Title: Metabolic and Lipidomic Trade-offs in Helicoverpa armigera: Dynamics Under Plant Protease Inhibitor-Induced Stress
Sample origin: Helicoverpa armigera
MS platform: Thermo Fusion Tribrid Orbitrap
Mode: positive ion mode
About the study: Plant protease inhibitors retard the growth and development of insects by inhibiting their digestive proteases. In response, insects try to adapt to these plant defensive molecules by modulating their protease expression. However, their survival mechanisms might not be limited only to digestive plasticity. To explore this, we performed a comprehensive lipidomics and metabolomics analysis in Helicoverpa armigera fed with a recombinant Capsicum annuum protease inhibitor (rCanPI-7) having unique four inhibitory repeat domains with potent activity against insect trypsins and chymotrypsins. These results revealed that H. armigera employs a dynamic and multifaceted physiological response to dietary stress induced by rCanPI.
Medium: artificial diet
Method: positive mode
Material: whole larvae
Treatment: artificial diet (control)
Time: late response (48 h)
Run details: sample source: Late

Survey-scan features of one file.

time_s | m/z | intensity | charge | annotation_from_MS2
721 | 786.5583 | 4.2e6 | 1 |
721 | 743.6058 | 2.9e6 | 1 | SM 37:2;O2, C42H83N2O6P [M+H]+
721 | 786.5455 | 1.5e6 | 1 |
721 | 761.6185 | 1.5e6 | - |
721 | 313.2733 | 1.0e6 | - |
721 | 584.5250 | 9.3e5 | - |
723 | 786.6009 | 7.2e8 | 1 | C44H85NO8P+
723 | 730.5749 | 4.3e7 | 1 | C41H81NO7P+
723 | 610.5402 | 3.7e7 | 1 |
723 | 812.6159 | 2.0e7 | 1 | C46H87NO8P+
723 | 615.4956 | 2.3e6 | - |
723 | 752.5567 | 1.6e6 | - | C41H80NO7P [M+Na]+
723 | 337.2733 | 1.5e6 | - | C21H37O3+
723 | 575.5034 | 1.3e6 | 1 | C37H67O4+
725 | 746.5693 | 4.5e7 | 1 |
725 | 619.5294 | 1.5e6 | 1 |
725 | 339.2889 | 9.7e5 | - |
726 | 584.5610 | 2.4e6 | 1 |
728 | 636.5559 | 7.3e7 | 1 | DG 36:3, C39H70O5 [M+NH4]+
728 | 590.5503 | 3.8e6 | 1 |
728 | 786.5670 | 3.7e6 | 1 |
728 | 601.5191 | 1.9e6 | - |
730 | 641.5112 | 4.3e6 | 1 | C39H70O5 [M+Na]+
730 | 754.5744 | 3.9e6 | 1 | C43H81NO7P+
730 | 763.6325 | 2.3e6 | 1 |
730 | 780.6515 | 1.5e6 | 1 |
730 | 768.5513 | 1.5e6 | 1 |
730 | 616.4990 | 9.8e5 | - |
731 | 808.5821 | 1.8e7 | 1 |
731 | 566.5503 | 1.6e7 | 1 | C36H72NO3+
731 | 733.6227 | 1.2e7 | 1 | SM 36:0;O2, C41H85N2O6P [M+H]+
731 | 548.5398 | 6.7e6 | 1 |
731 | 773.5884 | 3.8e6 | - |
731 | 640.6234 | 9.5e5 | 1 |
731 | 600.5195 | 9.3e5 | - |
733 | 816.6130 | 1.7e6 | 1 |
735 | 742.5743 | 3.3e6 | 1 | C42H81NO7P+
735 | 588.5324 | 1.8e6 | 1 |
736 | 775.6321 | 1.4e7 | 1 |
738 | 774.6007 | 2.4e7 | 1 |
738 | 624.5558 | 1.4e6 | 1 | DG 35:2, C38H70O5 [M+NH4]+
740 | 876.5698 | 1.4e6 | 1 |
742 | 744.5905 | 2.2e6 | 1 |
742 | 796.5819 | 1.5e6 | 1 |
743 | 745.6215 | 1.4e7 | 1 | SM 37:1;O2, C42H85N2O6P [M+H]+
743 | 788.6333 | 3.1e6 | 1 |
743 | 565.5664 | 2.5e6 | 1 |
743 | 598.5766 | 1.0e6 | 1 |
745 | 652.5507 | 8.0e6 | 1 | C39H74NO6+
745 | 591.4958 | 4.4e6 | 1 |
745 | 1160.0022 | 3.3e6 | - |
745 | 610.5766 | 2.4e6 | 1 | C38H76NO4+
745 | 293.2472 | 2.3e6 | 1 | C19H33O2+
745 | 604.5660 | 1.6e6 | 1 | C39H73NO3 [M+H]+
745 | 592.5663 | 1.2e6 | 1 |
747 | 586.5403 | 5.9e6 | 1 | DG 32:0, C35H68O5 [M+NH4]+
747 | 1186.0180 | 5.4e6 | 1 |
747 | 551.5031 | 3.8e6 | 1 | C35H67O4+
747 | 313.2733 | 2.2e6 | 1 |
747 | 580.5661 | 1.4e6 | 1 |
747 | 688.6085 | 1.3e6 | 1 |
749 | 596.5976 | 9.8e7 | 1 | C38H78NO3+
749 | 612.5561 | 5.0e7 | 1 | DG 34:1, C37H70O5 [M+NH4]+
749 | 757.6215 | 1.5e7 | 1 | SM 38:2;O2, C43H85N2O6P [M+H]+
749 | 617.5113 | 1.0e7 | 1 | C37H70NaO5+
749 | 787.6267 | 3.8e6 | - |
749 | 577.5188 | 3.1e6 | 1 | C37H69O4+
749 | 595.5300 | 2.0e6 | 1 | C37H71O5+
749 | 574.5555 | 1.8e6 | 1 |
749 | 678.5666 | 1.7e6 | 1 |
749 | 592.5297 | 1.1e6 | 1 |
750 | 732.5896 | 1.2e7 | 1 |
750 | 339.2890 | 3.5e6 | 1 | C21H39O3+
752 | 638.5718 | 7.9e7 | 1 | DG 36:2, C39H72O5 [M+NH4]+
752 | 756.5901 | 2.6e7 | 1 | C43H83NO7P+
752 | 800.6158 | 8.4e6 | 1 | C45H86NO8P [M+H]+
752 | 777.6485 | 7.1e6 | 1 |
752 | 770.6057 | 3.2e6 | 1 |
752 | 603.5343 | 2.8e6 | 1 | C39H71O4+
752 | 621.5452 | 1.9e6 | 1 |
752 | 778.5727 | 1.5e6 | 1 | C43H82NNaO7P+
754 | 622.6131 | 1.4e7 | 1 | C40H80NO3+
754 | 643.5269 | 9.2e6 | 1 |
754 | 782.6665 | 2.3e6 | 1 |
756 | 747.6380 | 2.3e6 | 1 | SM 37:0;O2, C42H87N2O6P [M+H]+
756 | 664.5875 | 1.5e6 | 1 |
758 | 612.5922 | 3.4e6 | 1 |
760 | 758.6054 | 1.3e7 | 1 | C43H85NO7P+
760 | 618.5817 | 2.7e6 | 1 |
760 | 628.5508 | 2.2e6 | - | TG 34:0, C37H70O6 [M+NH4]+
761 | 788.5821 | 1.9e6 | 1 |
761 | 788.6587 | 1.8e6 | - |
761 | 780.5882 | 1.1e6 | 1 |
761 | 789.5755 | 1.1e6 | - |
763 | 788.6162 | 3.5e8 | 1 | C44H86NO8P [M+H]+
763 | 762.6016 | 7.6e6 | 1 | PC 34:0, C42H84NO8P [M+H]+
763 | 594.5818 | 3.2e6 | 1 |
765 | 801.6473 | 1.1e7 | 1 |
765 | 799.6070 | 1.0e6 | 2 |
765 | 746.6054 | 1.0e6 | 1 |
